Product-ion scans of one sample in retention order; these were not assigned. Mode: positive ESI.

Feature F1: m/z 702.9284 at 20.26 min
peak | MZ | abundance %
----- | ----- | -----
1 | 158.978 | 25
2 | 226.971 | 100
3 | 227.973 | 4
4 | 228.978 | 2
5 | 294.966 | 4
6 | 362.958 | 15
7 | 417.288 | 1
8 | 430.953 | 5
9 | 563.553 | 4

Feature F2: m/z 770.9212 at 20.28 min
peak | MZ | abundance %
----- | ----- | -----
1 | 158.979 | 12
2 | 159.979 | 1
3 | 216.942 | 1
4 | 226.972 | 100
5 | 227.975 | 3
6 | 294.963 | 9
7 | 362.959 | 20
8 | 363.961 | 3
9 | 430.954 | 12
10 | 431.949 | 2

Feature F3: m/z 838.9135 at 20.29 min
peak | MZ | abundance %
----- | ----- | -----
1 | 158.979 | 4
2 | 226.972 | 100
3 | 227.972 | 2
4 | 294.964 | 10
5 | 362.961 | 35
6 | 377.286 | 2
7 | 430.953 | 35
8 | 431.958 | 2
9 | 498.945 | 7
10 | 566.938 | 4

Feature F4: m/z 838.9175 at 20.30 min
peak | MZ | abundance %
----- | ----- | -----
1 | 158.977 | 8
2 | 216.940 | 2
3 | 226.972 | 100
4 | 227.975 | 5
5 | 294.963 | 6
6 | 362.956 | 29
7 | 430.951 | 24
8 | 432.960 | 2
9 | 498.944 | 4
10 | 566.931 | 3

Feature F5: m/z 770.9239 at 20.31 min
peak | MZ | abundance %
----- | ----- | -----
1 | 158.978 | 17
2 | 200.971 | 1
3 | 226.973 | 100
4 | 227.974 | 4
5 | 228.973 | 2
6 | 294.964 | 5
7 | 362.960 | 26
8 | 430.956 | 13
9 | 431.966 | 2
10 | 498.944 | 3

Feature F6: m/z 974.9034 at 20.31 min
peak | MZ | abundance %
----- | ----- | -----
1 | 158.981 | 14
2 | 226.972 | 92
3 | 294.967 | 19
4 | 362.957 | 74
5 | 430.952 | 100
6 | 498.942 | 20
7 | 499.951 | 5
8 | 566.939 | 31
9 | 634.937 | 16
10 | 702.937 | 6

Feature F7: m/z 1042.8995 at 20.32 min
peak | MZ | abundance %
----- | ----- | -----
1 | 158.976 | 19
2 | 226.973 | 90
3 | 294.964 | 11
4 | 362.958 | 56
5 | 430.953 | 100
6 | 498.948 | 37
7 | 566.946 | 31
8 | 634.937 | 19
9 | 702.931 | 17
10 | 770.923 | 16

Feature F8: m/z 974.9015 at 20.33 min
peak | MZ | abundance %
----- | ----- | -----
1 | 158.976 | 15
2 | 226.972 | 100
3 | 227.987 | 5
4 | 242.943 | 7
5 | 362.958 | 49
6 | 430.952 | 62
7 | 431.962 | 12
8 | 498.950 | 24
9 | 566.935 | 27
10 | 634.935 | 10

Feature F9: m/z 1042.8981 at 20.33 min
peak | MZ | abundance %
----- | ----- | -----
1 | 158.981 | 13
2 | 226.971 | 100
3 | 294.968 | 22
4 | 362.961 | 48
5 | 430.952 | 76
6 | 498.947 | 41
7 | 566.944 | 27
8 | 634.941 | 20
9 | 702.933 | 19
10 | 770.925 | 9

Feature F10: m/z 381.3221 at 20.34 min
peak | MZ | abundance %
----- | ----- | -----
1 | 112.086 | 19
2 | 126.106 | 21
3 | 206.135 | 19
4 | 234.135 | 46
5 | 236.143 | 23
6 | 279.201 | 29
7 | 291.199 | 56
8 | 336.257 | 100
9 | 337.266 | 32
10 | 381.323 | 100

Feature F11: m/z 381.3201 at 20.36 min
peak | MZ | abundance %
----- | ----- | -----
1 | 112.092 | 10
2 | 126.104 | 19
3 | 182.131 | 9
4 | 225.178 | 9
5 | 234.134 | 22
6 | 279.198 | 11
7 | 291.195 | 59
8 | 336.261 | 65
9 | 337.265 | 11
10 | 381.320 | 100

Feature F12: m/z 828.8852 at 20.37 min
peak | MZ | abundance %
----- | ----- | -----
1 | 158.977 | 21
2 | 216.941 | 50
3 | 218.942 | 12
4 | 226.970 | 100
5 | 294.968 | 16
6 | 352.932 | 43
7 | 362.962 | 9
8 | 420.921 | 22
9 | 430.957 | 16
10 | 488.907 | 9

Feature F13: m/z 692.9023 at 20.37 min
peak | MZ | abundance %
----- | ----- | -----
1 | 158.980 | 19
2 | 200.972 | 6
3 | 216.942 | 56
4 | 218.937 | 15
5 | 226.971 | 100
6 | 285.016 | 5
7 | 336.958 | 5
8 | 352.929 | 11
9 | 420.921 | 6
10 | 549.535 | 15

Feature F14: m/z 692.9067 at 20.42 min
peak | MZ | abundance %
----- | ----- | -----
1 | 140.082 | 14
2 | 158.979 | 19
3 | 216.942 | 49
4 | 218.939 | 26
5 | 226.972 | 100
6 | 311.287 | 10
7 | 352.935 | 18
8 | 549.536 | 33
9 | 550.536 | 36
10 | 551.534 | 14

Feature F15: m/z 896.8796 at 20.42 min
peak | MZ | abundance %
----- | ----- | -----
1 | 140.082 | 29
2 | 158.981 | 21
3 | 216.943 | 33
4 | 226.974 | 100
5 | 352.935 | 36
6 | 362.965 | 16
7 | 420.923 | 32
8 | 422.919 | 21
9 | 430.947 | 15
10 | 624.921 | 16

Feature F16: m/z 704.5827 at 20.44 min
peak | MZ | abundance %
----- | ----- | -----
1 | 95.091 | 5
2 | 140.082 | 5
3 | 158.978 | 10
4 | 226.972 | 80
5 | 282.306 | 5
6 | 294.968 | 5
7 | 362.959 | 14
8 | 563.555 | 100
9 | 564.558 | 37
10 | 565.540 | 7

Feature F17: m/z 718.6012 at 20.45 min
peak | MZ | abundance %
----- | ----- | -----
1 | 95.094 | 9
2 | 149.146 | 8
3 | 265.277 | 17
4 | 308.327 | 10
5 | 387.050 | 9
6 | 575.560 | 47
7 | 576.555 | 26
8 | 577.567 | 100
9 | 578.569 | 45
10 | 579.574 | 14

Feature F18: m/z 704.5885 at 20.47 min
peak | MZ | abundance %
----- | ----- | -----
1 | 97.107 | 10
2 | 135.131 | 6
3 | 226.968 | 8
4 | 233.246 | 5
5 | 294.309 | 6
6 | 313.312 | 5
7 | 562.544 | 4
8 | 563.553 | 100
9 | 564.556 | 46
10 | 565.564 | 10

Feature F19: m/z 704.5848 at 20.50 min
peak | MZ | abundance %
----- | ----- | -----
1 | 123.130 | 4
2 | 156.102 | 3
3 | 239.256 | 11
4 | 294.304 | 5
5 | 313.308 | 5
6 | 325.305 | 5
7 | 454.358 | 4
8 | 563.552 | 100
9 | 564.559 | 34
10 | 565.548 | 13

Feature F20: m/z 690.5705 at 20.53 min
peak | MZ | abundance %
----- | ----- | -----
1 | 97.112 | 9
2 | 201.141 | 10
3 | 237.243 | 10
4 | 239.268 | 15
5 | 280.288 | 16
6 | 549.538 | 100
7 | 550.531 | 34
8 | 551.536 | 8
9 | 576.907 | 8
10 | 586.771 | 8

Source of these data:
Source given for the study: Colostethus panamansis
Instrument: maXis
Setting: ventral skin
Extract: ethyl acetate
Medium: R2A broth
Dataset: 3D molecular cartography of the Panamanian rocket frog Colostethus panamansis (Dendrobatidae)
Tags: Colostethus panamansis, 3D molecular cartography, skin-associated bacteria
